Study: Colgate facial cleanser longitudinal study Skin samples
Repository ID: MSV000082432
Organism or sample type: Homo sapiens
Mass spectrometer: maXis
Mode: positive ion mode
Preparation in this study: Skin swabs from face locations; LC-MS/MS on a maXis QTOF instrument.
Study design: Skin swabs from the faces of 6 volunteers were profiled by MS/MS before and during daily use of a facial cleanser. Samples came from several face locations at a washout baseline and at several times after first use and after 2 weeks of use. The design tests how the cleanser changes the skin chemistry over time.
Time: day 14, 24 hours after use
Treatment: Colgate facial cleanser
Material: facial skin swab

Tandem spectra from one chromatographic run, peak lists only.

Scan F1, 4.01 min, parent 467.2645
strong (>30%): 251.1258 465.2567 467.2672
medium (5-30%): 95.0489 105.0760 115.0819 167.0705 177.1344 206.0884 233.1126 243.2026 252.1270 265.1499 304.2349 309.1342 391.2814 431.2574 447.2195 447.2428 449.2485 465.2048 465.2922

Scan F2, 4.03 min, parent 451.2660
strong (>30%): 451.2699
medium (5-30%): 183.1001 333.1603 335.1814 336.1916 377.1942 393.2211 417.2010 431.2582 433.2684 449.2411
weak (<5%): 118.0900 125.0897 164.0876 194.0896 219.0965 225.1115 319.1703 335.0893 349.1279 394.2251 435.2773

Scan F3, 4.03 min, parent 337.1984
strong (>30%): 337.1941
medium (5-30%): 100.0824 227.1147 283.1674 319.1926 320.1852 335.1852
weak (<5%): 108.0539 109.0622 163.0700 195.0748 217.1303 229.1212 236.1856 276.0300 291.0574 293.1673 293.2104 301.2077 305.0783 307.0822 321.1572

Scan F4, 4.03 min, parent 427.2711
strong (>30%): 95.0845 107.0855 149.0945 189.1570 218.1121 233.0927 328.1237 407.2670 409.2439 425.2663 427.2711
medium (5-30%): 166.1268 167.0758 177.1234 263.1225 271.1062 276.1232 312.1725 339.2084 355.2303 391.1884 411.2351

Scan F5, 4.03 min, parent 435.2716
strong (>30%): 435.2708
medium (5-30%): 291.1989 406.6502 419.2925 433.2146 433.2640
weak (<5%): 187.1524 201.1218 209.0733 251.1323 257.1902 292.0760 335.2365 351.1090 356.2492 357.1927 361.1634 368.1970 381.2609 387.1729 415.2545 417.2791

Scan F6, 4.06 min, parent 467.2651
strong (>30%): 251.1246 467.2646
medium (5-30%): 144.1105 155.1015 173.1328 185.1314 212.1244 222.1194 241.1856 252.1233 303.1164 309.1514 340.1259 341.2191 349.1685 351.1762 375.1990 447.2425 449.2694 450.2637 451.2992 465.2660

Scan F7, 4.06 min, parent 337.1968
strong (>30%): 337.1990
medium (5-30%): 119.0814 123.0760 125.0569 131.0825 159.1090 161.0612 169.1153 193.1213 195.1246 218.1087 223.1297 254.1906 255.1388 275.2054 288.2054 291.0521 293.2161 299.2035 303.1800 321.2027 335.1490

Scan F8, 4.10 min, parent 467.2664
strong (>30%): 467.2649
medium (5-30%): 85.0266 125.0991 161.0580 167.0605 181.0576 194.0927 197.1250 229.1436 231.1202 247.0691 247.1374 251.1244 293.1719 407.1418 412.0516 415.2854 437.1837 450.3219 464.2922 465.2319 465.2693

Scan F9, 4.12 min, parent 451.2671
strong (>30%): 309.1640 451.2691
medium (5-30%): 162.0654 251.1199 251.1527 265.1400 293.1941 335.1990 433.2800 449.2501
weak (<5%): 177.1114 181.1131 205.1209 225.1077 237.1022 264.1596 267.0716 300.1345 406.3057 433.2380 434.2567 448.2999

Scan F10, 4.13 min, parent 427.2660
strong (>30%): 97.1038 107.0833 109.0988 133.1030 143.1072 155.0636 177.0934 192.0795 208.1506 211.0915 217.0421 226.0713 233.1149 233.1567 254.1374 261.1082 267.2118 308.2217 359.1881 367.2236 394.2220 425.2151

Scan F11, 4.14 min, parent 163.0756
strong (>30%): 163.0773
medium (5-30%): 105.0330 145.0634

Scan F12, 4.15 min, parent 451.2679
strong (>30%): 451.2643
medium (5-30%): 158.1094 223.1693 251.1310 265.2029 293.1656 309.1721 335.1934 433.2544 449.2598
weak (<5%): 118.0820 121.1065 161.1267 167.0745 179.0748 189.0940 215.1525 222.1328 252.1268 273.1294 293.2251 317.2463

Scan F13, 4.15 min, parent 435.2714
strong (>30%): 435.2709
medium (5-30%): 84.0833 137.0617 161.0638 183.0606 193.1245 323.1142 375.1815 417.2707 418.2702 433.2510
weak (<5%): 99.0465 162.1385 175.1127 180.0793 249.1501 265.1244 299.1522 309.2609 323.0826 335.1912 429.1575

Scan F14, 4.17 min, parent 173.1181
strong (>30%): 109.0991 173.1146
medium (5-30%): 109.9572 110.1069 137.0922 145.0965

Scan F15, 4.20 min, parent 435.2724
strong (>30%): 435.2684
medium (5-30%): 251.1242 335.1954 433.2115 433.2488
weak (<5%): 91.0543 137.0646 149.1309 169.1029 177.0511 181.1026 237.1535 277.1462 291.1893 303.1805 316.2095 337.2337 347.2394 361.2292 417.2452 418.2817 433.2885

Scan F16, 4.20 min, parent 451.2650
strong (>30%): 449.2555 451.2662
medium (5-30%): 125.0891 128.0483 165.0930 183.1086 199.1076 209.1282 225.1551 229.1502 233.1176 249.1365 252.1356 274.1744 293.2209 318.1817 393.2266 404.1844 405.6617 431.2477 433.2243 434.2433

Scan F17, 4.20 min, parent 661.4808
strong (>30%): 105.0718 213.1473 250.2475 277.2139 335.2092 349.2089 381.2326 659.3135
medium (5-30%): 159.0867 166.0980 177.0606 182.0866 195.1413 236.1222 295.2200 313.2451 331.2330 347.2080 435.2526 457.2602 486.3010 507.3919

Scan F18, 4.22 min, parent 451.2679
strong (>30%): 449.2562 451.2719
medium (5-30%): 101.0649 111.0781 129.0897 139.1097 151.0412 151.1147 160.0484 166.1301 169.0543 202.0870 225.1111 260.1078 263.2029 333.1880 336.9953 369.2202 372.1669 428.2585 431.2473 433.2652

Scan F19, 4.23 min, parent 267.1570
strong (>30%): 267.1544
medium (5-30%): 111.0857 112.0552 112.0871 135.1171 173.0931 186.9033 208.1148 211.0717 233.1519 249.1411 249.1864 255.0840 265.1384
weak (<5%): 221.0719

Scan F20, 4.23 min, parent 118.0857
strong (>30%): 118.0851
medium (5-30%): 117.0737

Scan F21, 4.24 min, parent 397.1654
strong (>30%): 175.0378 245.1162
medium (5-30%): 99.0457 107.0915 123.0434 127.0774 151.0402 151.0741 205.0573 211.0592 215.1352 227.1622 246.1250 263.0919 327.0833 360.2803 378.2475 379.2442 381.3345 395.1701 395.2438 395.2911

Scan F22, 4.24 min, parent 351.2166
strong (>30%): 101.0612 124.0892 135.0783 154.1222 167.0951 193.1190 212.1346 217.2110 230.1791 231.1650 249.8142 255.1161 262.1535 263.1611 292.1607 315.2253 327.1672 333.1751 333.2942 341.6697 349.1920
medium (5-30%): 313.1665

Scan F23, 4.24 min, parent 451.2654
strong (>30%): 449.2477 451.2612
medium (5-30%): 99.0466 101.0627 105.0753 137.1041 167.1030 191.1053 207.1528 223.0916 225.1395 249.1454 288.1436 309.1641 311.1767 318.2182 333.1635 335.1815 365.1343 417.2427 430.2858 432.2230

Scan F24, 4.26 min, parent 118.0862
strong (>30%): 118.0855
medium (5-30%): 80.9405

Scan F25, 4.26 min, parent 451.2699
strong (>30%): 245.1453 415.2283 432.7705 433.2508 449.1964 449.2401
medium (5-30%): 167.1041 171.1045 173.0538 183.1043 191.1012 223.0952 227.1205 233.1078 251.1213 279.1137 293.1780 303.1898 309.1642 373.2122 391.2197 413.2741

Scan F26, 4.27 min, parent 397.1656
strong (>30%): 101.0582 133.0958 163.1131 175.0439 227.1730 245.1140 395.2448 397.1698
medium (5-30%): 131.0846 141.0898 145.0994 160.9967 189.0515 225.1051 239.1703 261.0035 325.2343 345.2056 354.2917 377.2354 379.2433 381.1824

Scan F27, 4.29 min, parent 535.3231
strong (>30%): 295.1458 309.1633 419.2337 533.2624 533.2944
medium (5-30%): 127.0744 135.0836 162.0660 175.1191 181.1227 207.0914 209.1586 221.1317 274.1033 317.1264 319.1806 335.1763 374.2044 377.2224 412.2398 475.2682 516.3071

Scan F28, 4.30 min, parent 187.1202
strong (>30%): 187.1181
medium (5-30%): 95.0864 111.0806 135.9464 141.0952 163.1178 169.0832

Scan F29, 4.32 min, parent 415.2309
strong (>30%): 99.0517 109.0987 167.0710 191.0701 199.1904 307.1654 358.3393 379.2520 395.2595 415.2328
medium (5-30%): 97.0289 165.1293 181.0497 183.1331 207.0821 207.1331 209.0889 286.1510 293.2180 311.1871 383.2001 413.3361

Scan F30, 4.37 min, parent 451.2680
strong (>30%): 449.2497 451.2654
medium (5-30%): 111.0465 151.0772 156.0773 175.1501 195.1035 213.1268 233.1103 235.1453 247.1443 249.1346 293.1408 293.1643 307.1789 310.1660 318.1842 323.1085 333.1701 393.2233 415.2254 433.2487
